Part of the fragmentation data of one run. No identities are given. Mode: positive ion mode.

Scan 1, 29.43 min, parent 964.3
964.5:0.430
929.5:0.560
918.4:0.373
911.4:0.976
885.3:0.287
808.3:0.385
805.1:0.291
768.0:0.299
706.9:0.347
686.5:0.295
685.3:0.359
631.1:1.000
618.7:0.336
617.2:0.918
613.2:0.303
599.1:0.404
591.2:0.330
590.1:0.867
588.8:0.344
572.5:0.348
510.0:0.477
508.9:0.369
470.5:0.341
432.2:0.434
429.5:0.475
409.2:0.379
353.9:0.308
337.0:0.352

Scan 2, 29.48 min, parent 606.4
597.1:0.014
596.1:0.057
595.2:0.037
550.2:0.175
549.6:1.000
494.1:0.062
493.4:0.322
484.2:0.023
482.7:0.016
437.3:0.018
426.2:0.030
419.3:0.026
418.6:0.073
411.2:0.013
410.3:0.073
370.0:0.023
362.9:0.022
362.3:0.020
354.0:0.011
306.8:0.017

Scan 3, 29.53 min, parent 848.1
834.1:0.495
830.6:0.361
767.2:0.602
690.5:0.562
683.3:0.111
645.1:0.157
623.6:0.184
565.6:0.702
296.8:1.000
291.9:0.628

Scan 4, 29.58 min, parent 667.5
667.5:0.114
652.8:0.034
634.6:0.106
622.7:0.042
606.7:0.044
598.0:0.042
593.4:0.047
548.7:0.046
542.0:0.017
480.2:0.065
473.7:0.033
472.0:1.000
461.1:0.040
445.7:0.051
415.9:0.030
393.9:0.068
383.9:0.040
368.3:0.068
351.2:0.030
327.0:0.035

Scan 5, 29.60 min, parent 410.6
410.7:0.044
393.9:0.060
385.4:0.042
369.6:0.460
368.2:0.053
363.0:0.068
362.3:1.000
361.1:0.127
360.4:0.132
358.2:0.036
357.4:0.069
354.5:0.140
353.8:0.403
313.6:0.058
309.6:0.063
306.7:0.568
305.9:0.259
304.5:0.045
301.3:0.059
297.8:0.080
281.6:0.039
258.9:0.048
257.6:0.056
251.0:0.039
250.4:0.040
212.0:0.036
194.2:0.070
185.5:0.044

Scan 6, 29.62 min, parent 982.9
982.7:0.932
914.1:0.500
848.5:0.114
697.1:0.130
678.7:0.305
522.1:0.277
505.7:0.171
504.7:0.645
503.7:0.734
502.6:0.334
431.7:0.150
430.7:1.000
429.8:0.651
428.9:0.334
415.7:0.220
414.7:0.167
371.5:0.157
360.2:0.505
358.1:0.950
356.3:0.284
354.8:0.160
336.8:0.116
328.9:0.111
326.9:0.163
324.9:0.162
299.3:0.109
281.8:0.111
280.9:0.663

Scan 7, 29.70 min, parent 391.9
279.6:0.027
278.6:1.000
277.5:0.018
260.6:0.185
260.0:0.241
258.6:0.015
255.1:0.011
180.8:0.012
167.6:0.015
166.6:0.477
165.8:0.011
149.8:0.021
148.9:0.979
112.2:0.055
109.1:0.014

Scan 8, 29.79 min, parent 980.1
980.4:0.293
962.7:0.049
962.1:0.058
952.3:0.092
943.5:0.034
809.2:0.041
724.2:0.066
650.4:0.043
630.9:0.041
620.7:0.040
538.1:0.078
502.6:0.879
488.5:0.062
428.7:1.000
414.6:0.120
402.9:0.090
400.8:0.043
372.2:0.083
358.2:0.489
354.6:0.265
344.5:0.206
342.5:0.123
341.8:0.095
325.1:0.108
314.3:0.096
298.3:0.256
294.1:0.097
280.6:0.105

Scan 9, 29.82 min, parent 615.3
587.4:0.134
577.1:0.111
575.0:0.088
571.8:0.057
571.0:0.922
569.8:0.339
568.9:1.000
558.2:0.717
536.6:0.448
502.8:0.374
498.2:0.136
463.1:0.075
460.8:0.063
428.7:0.136
388.5:0.325
354.6:0.203
346.2:0.435
322.7:0.289
278.8:0.073
267.6:0.324
260.1:0.386
259.1:0.753
193.7:0.444

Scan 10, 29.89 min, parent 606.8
607.0:0.019
603.0:0.015
597.6:0.013
596.9:0.030
596.0:0.037
594.9:0.045
550.9:0.080
550.0:1.000
549.3:0.039
495.4:0.056
494.0:0.420
438.3:0.040
426.9:0.029
418.9:0.022
410.7:0.019
363.1:0.053
362.1:0.010
314.6:0.015

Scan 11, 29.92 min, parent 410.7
395.4:0.054
387.6:0.033
384.6:0.145
377.3:0.031
370.7:0.072
369.6:0.480
368.8:0.135
363.0:0.112
362.3:1.000
361.2:0.164
360.3:0.042
358.6:0.032
354.5:0.056
353.9:0.464
329.2:0.037
321.5:0.035
313.7:0.290
307.8:0.087
307.0:0.190
306.2:0.967
298.7:0.034
297.9:0.057
258.5:0.088
257.5:0.027
250.3:0.189
242.5:0.030
203.1:0.040
201.5:0.049

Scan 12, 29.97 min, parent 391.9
279.5:0.034
278.6:1.000
260.4:0.373
259.7:0.023
258.9:0.051
180.6:0.011
167.6:0.031
166.6:0.460
165.7:0.011
149.8:0.025
148.9:0.940
112.5:0.062

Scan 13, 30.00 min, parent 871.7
871.9:0.712
856.5:0.703
834.8:0.522
825.1:1.000
811.3:0.323
798.4:0.783
726.6:0.456
688.2:0.336
578.8:0.231
536.6:0.255
478.7:0.874

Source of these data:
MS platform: LCQ Advantage
Study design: Pseudomonas aeruginosa PA14 was grown with or without the bile acid taurolithocholic acid (TLCA) to see how it alters specialized metabolism. Extracts were separated into fractions A-G and analysed by tandem MS, with media-only and media plus TLCA controls.
Treatment: untreated
Run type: medium control
Study: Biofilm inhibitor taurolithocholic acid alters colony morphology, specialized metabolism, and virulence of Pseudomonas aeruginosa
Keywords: Bile acids, biofilms, taurolithocholic acid
